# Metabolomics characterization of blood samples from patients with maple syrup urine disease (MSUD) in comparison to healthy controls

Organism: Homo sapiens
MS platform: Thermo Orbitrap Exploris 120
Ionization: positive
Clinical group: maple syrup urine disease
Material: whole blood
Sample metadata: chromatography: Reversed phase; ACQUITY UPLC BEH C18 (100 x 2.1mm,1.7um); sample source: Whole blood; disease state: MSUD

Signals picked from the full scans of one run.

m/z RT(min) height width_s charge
394.2587 2.17 1.6e5 4 1
335.2793 2.17 1.3e5 4 -
469.3286 2.17 1.1e5 4 1
352.3057 2.18 3.2e5 4 1
313.2349 2.18 1.7e5 4 -
308.2795 2.18 3.4e5 4 -
291.2530 2.18 2.1e5 5 1
426.2181 2.18 1.1e5 4 -
336.3109 2.19 3.3e5 4 1
401.2873 2.19 1.2e5 4 -
396.3320 2.19 4.0e5 4 1
858.5845 2.19 2.3e5 19 1
441.3362 2.19 1.2e5 4 1
357.2611 2.19 1.1e5 4 -
425.2147 2.20 4.3e5 9 -
448.2906 2.20 4.3e5 10 1
441.1886 2.20 2.2e5 15 1
384.3472 2.20 1.7e5 5 -
756.5543 2.21 5.3e5 33 1
530.3246 2.21 2.3e5 11 -
730.5388 2.21 2.2e5 31 1
817.5792 2.21 1.8e5 31 -
466.3163 2.21 1.5e5 7 -
506.3843 2.21 1.2e5 3 -
443.2405 2.21 1.1e5 7 -
502.3163 2.22 1.7e5 3 1
530.3478 2.23 6.7e5 3 1
191.0081 2.23 1.5e5 13 -
572.3714 2.23 1.3e5 6 -
507.2718 2.23 1.2e5 3 1
523.2457 2.23 1.5e5 3 1
675.2616 2.24 2.9e5 3 1
404.3159 2.24 2.3e5 5 1
502.3740 2.24 2.3e5 4 1
75.8186 2.24 2.2e5 4 -
610.3718 2.24 1.9e5 7 1
710.3951 2.24 1.9e5 4 1
429.3727 2.24 1.5e5 10 -
586.4528 2.24 1.4e5 5 1
546.4001 2.24 1.4e5 4 1
442.3528 2.24 1.1e5 4 -
637.3057 2.25 8.1e5 3 1
695.3590 2.25 6.4e5 3 1
414.3214 2.25 2.0e5 4 -
72.7040 2.25 1.5e5 3 -
700.3144 2.25 1.4e5 3 1
659.2878 2.25 7.0e5 4 1
458.3477 2.25 2.5e5 4 1
680.3480 2.25 1.3e5 3 1
406.3527 2.25 2.5e5 3 1
378.3214 2.26 9.7e5 4 1
542.4266 2.26 2.3e5 4 1
463.1307 2.26 1.4e5 4 1
548.3010 2.27 7.3e5 3 1
83.0605 2.27 5.4e5 1 -
87.0918 2.27 5.3e5 1 -
531.2743 2.27 4.5e5 3 1
99.0556 2.27 4.3e5 1 -
128.1184 2.27 4.2e5 1 -
111.0919 2.27 2.8e5 1 -
569.2303 2.27 2.4e5 3 1
498.4001 2.27 2.1e5 5 1
454.3739 2.27 2.0e5 5 -
113.1075 2.27 1.8e5 1 -
175.0341 2.27 6.5e5 11 -
410.3476 2.27 3.0e5 4 1
589.3275 2.27 2.2e5 3 1
553.2563 2.27 1.6e5 3 1
574.3166 2.27 1.2e5 4 1
366.3214 2.28 2.8e5 4 1
322.2952 2.28 2.5e5 4 -
371.2766 2.28 1.2e5 4 -
305.2687 2.28 2.2e5 4 -
327.2505 2.28 1.6e5 4 -
407.2790 2.28 1.3e5 5 -
336.3261 2.29 3.4e5 4 1
422.2901 2.29 2.7e5 6 1
452.3372 2.29 2.6e5 6 -
618.2472 2.29 1.4e5 10 -
686.1827 2.29 1.4e5 13 -
376.3186 2.29 1.3e5 4 -
519.3253 2.30 6.5e5 18 -
580.3613 2.30 2.5e5 15 -
405.2635 2.30 1.6e5 6 -
586.3094 2.30 1.6e5 18 -
616.3590 2.31 2.0e5 13 1
429.2611 2.31 1.5e5 7 -
552.3298 2.31 1.2e5 10 -
159.9692 2.32 3.2e5 5 -
130.5334 2.32 2.7e5 5 -
463.3428 2.32 1.9e5 5 2
397.3788 2.32 1.6e5 5 -
415.3206 2.32 1.1e5 4 -
352.3210 2.32 3.0e5 4 -
689.5242 2.32 1.7e5 5 -
374.3029 2.32 1.6e5 4 -
282.9104 2.32 1.4e5 5 -
138.9954 2.32 1.3e5 5 -
209.9460 2.32 1.1e5 5 -
554.3931 2.32 1.1e5 10 -
